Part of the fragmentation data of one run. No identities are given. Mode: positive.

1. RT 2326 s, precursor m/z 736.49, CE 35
595.48 : 100

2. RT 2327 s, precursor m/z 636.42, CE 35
618.45 : 100
495.45 : 16

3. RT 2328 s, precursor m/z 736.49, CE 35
595.49 : 100

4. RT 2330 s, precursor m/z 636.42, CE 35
618.44 : 100
495.57 : 14

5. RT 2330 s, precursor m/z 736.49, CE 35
595.48 : 100

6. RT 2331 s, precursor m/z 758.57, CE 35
716.48 : 100
717.50 : 81
618.69 : 59
742.50 : 58
617.72 : 42
478.41 : 28
619.62 : 28
503.65 : 26
715.78 : 24
504.50 : 24
502.73 : 24
496.38 : 23
497.41 : 23
424.45 : 21
714.10 : 17
627.29 : 15
688.19 : 13
673.11 : 13
411.18 : 12
479.43 : 12
712.22 : 12
654.82 : 12
616.68 : 11
703.40 : 11
679.72 : 11
641.28 : 10
629.35 : 10
620.82 : 10

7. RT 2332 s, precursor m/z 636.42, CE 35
618.41 : 100
495.48 : 15

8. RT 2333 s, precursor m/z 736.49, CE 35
595.45 : 100

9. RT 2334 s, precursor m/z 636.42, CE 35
618.43 : 100
495.51 : 16

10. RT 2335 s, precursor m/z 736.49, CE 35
595.48 : 100

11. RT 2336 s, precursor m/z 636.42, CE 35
618.42 : 100
495.49 : 15

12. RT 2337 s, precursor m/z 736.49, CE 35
595.46 : 100

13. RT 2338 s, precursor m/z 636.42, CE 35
618.43 : 100
495.50 : 15

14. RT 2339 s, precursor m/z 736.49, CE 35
595.49 : 100

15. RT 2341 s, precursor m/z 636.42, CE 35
618.43 : 100
495.50 : 15

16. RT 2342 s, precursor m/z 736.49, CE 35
595.49 : 100

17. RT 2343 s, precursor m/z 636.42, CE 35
618.49 : 100
495.46 : 15

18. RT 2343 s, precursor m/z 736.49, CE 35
595.48 : 100

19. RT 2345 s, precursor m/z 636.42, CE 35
618.44 : 100
495.56 : 14

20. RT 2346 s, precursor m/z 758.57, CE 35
716.42 : 100
717.46 : 60
496.24 : 46
618.63 : 38
619.58 : 37
497.51 : 36
478.53 : 32
502.77 : 30
479.53 : 29
713.85 : 22
629.66 : 22
616.60 : 19
587.84 : 18
503.50 : 18
437.45 : 16
576.76 : 15
728.47 : 14
648.07 : 14
741.83 : 13
711.37 : 12
504.37 : 12
722.83 : 12
335.46 : 11
691.61 : 11
545.45 : 11
739.84 : 10
661.69 : 9
425.34 : 9

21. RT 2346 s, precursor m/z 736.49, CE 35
595.47 : 100

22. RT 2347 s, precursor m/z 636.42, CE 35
618.41 : 100
495.43 : 15

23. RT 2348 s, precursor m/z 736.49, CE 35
595.48 : 100

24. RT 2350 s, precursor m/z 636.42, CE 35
618.42 : 100
495.52 : 15

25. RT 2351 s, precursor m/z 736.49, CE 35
595.45 : 100

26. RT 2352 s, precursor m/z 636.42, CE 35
618.40 : 100
495.45 : 14

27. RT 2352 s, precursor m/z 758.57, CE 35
716.32 : 100
502.94 : 62
618.64 : 43
496.40 : 34
497.56 : 26
479.44 : 22
717.48 : 21
619.62 : 19
741.67 : 17
617.56 : 17
439.32 : 14
504.48 : 13
743.95 : 12
742.51 : 12
520.61 : 12
478.63 : 11
482.39 : 10
553.42 : 10
503.75 : 10
736.84 : 9
601.41 : 9
737.75 : 9
465.64 : 8
369.05 : 8
631.05 : 8
388.73 : 8
469.27 : 7
602.97 : 7

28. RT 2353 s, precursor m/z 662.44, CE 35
521.42 : 100
241.18 : 8

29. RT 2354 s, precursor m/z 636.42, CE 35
618.47 : 100
495.49 : 14

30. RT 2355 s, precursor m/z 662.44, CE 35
521.44 : 100
241.22 : 8

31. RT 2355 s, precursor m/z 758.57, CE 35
716.40 : 100
618.57 : 58
503.42 : 41
619.70 : 39
496.72 : 36
717.45 : 36
617.49 : 33
502.69 : 32
742.31 : 27
648.29 : 23
504.28 : 22
741.62 : 14
699.82 : 12
498.46 : 12
714.22 : 12
628.70 : 11
616.61 : 11
697.69 : 11
676.03 : 11
519.93 : 10
480.45 : 10
701.34 : 9
439.34 : 9
416.39 : 9
750.51 : 8
478.28 : 8
374.92 : 8
497.55 : 8

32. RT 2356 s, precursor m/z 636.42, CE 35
618.45 : 100
495.49 : 14

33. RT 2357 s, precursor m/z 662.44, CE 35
521.56 : 100
241.21 : 8

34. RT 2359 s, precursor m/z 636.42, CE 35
618.44 : 100
495.42 : 16

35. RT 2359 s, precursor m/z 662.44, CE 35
521.52 : 100
241.27 : 8

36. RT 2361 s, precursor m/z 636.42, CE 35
618.42 : 100
495.46 : 15

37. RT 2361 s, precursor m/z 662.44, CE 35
521.44 : 100
241.24 : 8

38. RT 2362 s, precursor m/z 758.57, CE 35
716.37 : 100
503.52 : 52
618.57 : 37
619.62 : 30
717.44 : 28
496.61 : 21
617.94 : 20
742.54 : 20
497.52 : 17
521.44 : 15
504.29 : 15
662.24 : 14
502.77 : 13
700.18 : 13
495.90 : 12
741.58 : 12
520.66 : 11
459.13 : 11
478.64 : 11
621.43 : 11
722.43 : 10
714.97 : 10
367.43 : 10
414.38 : 8
616.66 : 8
697.07 : 7
713.72 : 7
363.36 : 6

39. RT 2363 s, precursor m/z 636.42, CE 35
618.43 : 100
495.54 : 16

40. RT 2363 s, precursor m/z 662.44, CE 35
521.43 : 100
241.24 : 8

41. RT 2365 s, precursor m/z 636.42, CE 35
618.47 : 100
495.46 : 16

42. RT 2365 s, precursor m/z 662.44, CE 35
521.47 : 100
241.13 : 8

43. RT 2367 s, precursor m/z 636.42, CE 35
618.40 : 100
495.52 : 14

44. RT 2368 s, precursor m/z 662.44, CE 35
521.41 : 100
241.29 : 10

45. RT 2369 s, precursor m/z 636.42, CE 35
618.42 : 100
495.51 : 15

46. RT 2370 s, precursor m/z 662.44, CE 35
521.57 : 100
520.97 : 10
241.25 : 9

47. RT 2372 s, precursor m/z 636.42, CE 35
618.41 : 100
495.53 : 15

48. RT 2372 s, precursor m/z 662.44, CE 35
521.45 : 100
241.17 : 7

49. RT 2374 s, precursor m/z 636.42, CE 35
618.47 : 100
495.54 : 16

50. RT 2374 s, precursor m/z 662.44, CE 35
521.43 : 100
241.25 : 8

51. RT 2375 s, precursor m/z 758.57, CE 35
716.45 : 100
618.50 : 89
496.47 : 81
717.36 : 59
497.38 : 40
741.43 : 38
478.75 : 37
617.43 : 36
504.34 : 34
616.74 : 33
503.36 : 33
409.46 : 31
521.50 : 28
479.73 : 27
501.33 : 24
620.10 : 24
742.44 : 21
728.81 : 19
613.31 : 18
502.68 : 17
619.43 : 16
469.61 : 15
660.54 : 13
262.27 : 12
461.58 : 12
653.30 : 12
575.99 : 12
567.94 : 11

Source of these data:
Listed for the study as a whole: Medicago truncatula, blank sample
MS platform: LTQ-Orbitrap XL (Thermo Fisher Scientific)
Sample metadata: treatment: 34S-labeled; organism: Medicago truncatula; cultivar: Jemalong A17
Title: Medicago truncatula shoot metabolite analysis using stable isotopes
